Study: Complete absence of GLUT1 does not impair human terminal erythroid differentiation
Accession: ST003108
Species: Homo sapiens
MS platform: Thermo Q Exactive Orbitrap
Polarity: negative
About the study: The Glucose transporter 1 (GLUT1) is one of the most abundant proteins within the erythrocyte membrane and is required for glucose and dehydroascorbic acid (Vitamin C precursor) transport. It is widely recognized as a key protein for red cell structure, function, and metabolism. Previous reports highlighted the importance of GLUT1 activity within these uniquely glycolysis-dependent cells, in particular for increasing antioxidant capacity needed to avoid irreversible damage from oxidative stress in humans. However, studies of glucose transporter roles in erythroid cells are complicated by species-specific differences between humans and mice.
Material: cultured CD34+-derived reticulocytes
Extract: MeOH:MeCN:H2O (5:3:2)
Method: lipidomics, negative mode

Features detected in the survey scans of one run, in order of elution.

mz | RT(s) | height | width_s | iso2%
375.1665 | 126 | 1.3e5 | 2 | -
274.1344 | 126 | 1.1e5 | 2 | -
761.3910 | 126 | 7.9e4 | 2 | -
611.0371 | 126 | 7.9e4 | 2 | -
235.1700 | 126 | 6.9e4 | 3 | -
335.1899 | 126 | 6.3e4 | 2 | -
674.1837 | 126 | 5.3e4 | 30 | -
690.2146 | 126 | 5.1e4 | 16 | -
367.1343 | 126 | 4.7e4 | 2 | -
602.3331 | 126 | 2.8e4 | 3 | -
375.1325 | 126 | 2.1e4 | 2 | -
151.0389 | 126 | 1.2e4 | 4 | -
392.1572 | 126 | 1.8e5 | 2 | -
333.2436 | 126 | 1.8e5 | 3 | -
567.2967 | 126 | 1.3e5 | 3 | -
220.1464 | 126 | 1.2e5 | 2 | -
365.1376 | 126 | 1.0e5 | 2 | -
311.1499 | 126 | 4.9e4 | 2 | -
655.3850 | 126 | 4.8e4 | 2 | -
219.1386 | 126 | 4.5e4 | 2 | -
144.2324 | 126 | 3.7e4 | 2 | -
526.3142 | 126 | 2.6e4 | 2 | -
257.1030 | 126 | 2.0e4 | 3 | -
264.1683 | 126 | 1.8e4 | 3 | -
349.2384 | 126 | 1.8e4 | 2 | -
1116.2127 | 126 | 1.6e4 | 13 | -
1175.1782 | 126 | 1.5e4 | 7 | -
213.1127 | 126 | 1.4e4 | 38 | -
168.8353 | 126 | 1.3e4 | 13 | -
172.1050 | 126 | 1.3e4 | 21 | -
141.0534 | 126 | 1.3e4 | 13 | -
251.1288 | 126 | 1.2e4 | 3 | -
589.3386 | 127 | 3.2e4 | 4 | -
555.3331 | 127 | 2.9e4 | 3 | -
328.0802 | 127 | 2.2e4 | 6 | -
367.2854 | 127 | 2.0e4 | 5 | -
206.0936 | 127 | 1.9e4 | 4 | -
632.1726 | 127 | 1.8e4 | 15 | -
549.3225 | 127 | 6.4e4 | 2 | -
312.0854 | 127 | 5.6e4 | 4 | -
219.9770 | 127 | 2.6e4 | 60 | -
237.9736 | 127 | 1.6e4 | 15 | -
305.0230 | 127 | 1.1e4 | 3 | -
343.1700 | 128 | 6.4e4 | 3 | -
341.2696 | 128 | 3.6e4 | 3 | -
254.2205 | 128 | 1.5e4 | 2 | -
229.1084 | 128 | 1.2e4 | 5 | -
243.1964 | 128 | 1.1e4 | 5 | -
283.2279 | 128 | 8.7e4 | 16 | -
367.2156 | 128 | 3.9e4 | 3 | -
611.3589 | 128 | 2.3e4 | 2 | -
210.9494 | 128 | 2.2e4 | 36 | -
571.3279 | 128 | 2.1e4 | 11 | -
357.1918 | 128 | 1.7e4 | 3 | -
210.1243 | 128 | 1.5e4 | 7 | -
383.2802 | 128 | 1.5e4 | 4 | -
213.1239 | 128 | 1.1e4 | 4 | -
407.1873 | 129 | 1.0e5 | 3 | -
410.1619 | 129 | 9.5e4 | 3 | -
498.2627 | 129 | 7.3e4 | 5 | -
147.7887 | 129 | 6.7e4 | 3 | -
485.2545 | 129 | 6.1e4 | 2 | -
183.0111 | 129 | 4.4e4 | 3 | -
575.3408 | 129 | 3.8e4 | 2 | -
593.1603 | 129 | 2.3e4 | 2 | -
424.2471 | 129 | 2.2e4 | 2 | -
691.2177 | 129 | 2.1e4 | 20 | -
411.2421 | 129 | 2.1e4 | 2 | -
313.2750 | 129 | 2.0e4 | 2 | -
451.3068 | 129 | 1.8e4 | 3 | -
174.9331 | 129 | 1.7e4 | 38 | -
284.1616 | 129 | 1.7e4 | 10 | -
164.0707 | 129 | 1.5e4 | 27 | -
199.8498 | 129 | 1.4e4 | 8 | -
140.0817 | 129 | 1.2e4 | 25 | -
243.8861 | 129 | 1.2e4 | 4 | -
267.1715 | 129 | 1.1e4 | 3 | -
244.1552 | 129 | 1.1e4 | 7 | -
209.1178 | 129 | 1.1e4 | 3 | -
347.2593 | 129 | 3.9e4 | 3 | -
523.3519 | 129 | 1.9e4 | 3 | -
433.2357 | 129 | 1.7e4 | 2 | -
145.0495 | 129 | 1.3e4 | 6 | -
242.1396 | 129 | 1.1e4 | 5 | -
242.0052 | 129 | 9.9e3 | 2 | -
250.1447 | 129 | 1.7e5 | 3 | -
455.3380 | 129 | 4.8e4 | 3 | -
219.1750 | 129 | 1.4e4 | 8 | -
247.8988 | 129 | 1.3e4 | 4 | -
217.1082 | 129 | 1.3e4 | 11 | -
205.0863 | 129 | 1.1e4 | 6 | -
191.0819 | 129 | 1.0e4 | 5 | -
263.1653 | 130 | 1.7e5 | 3 | -
305.2156 | 130 | 9.0e4 | 3 | -
620.3442 | 130 | 8.9e4 | 2 | -
249.1858 | 130 | 7.5e4 | 3 | -
339.1816 | 130 | 7.4e4 | 3 | -
237.1130 | 130 | 4.9e4 | 2 | -
608.3573 | 130 | 4.8e4 | 2 | -
234.1246 | 130 | 1.1e4 | 5 | -
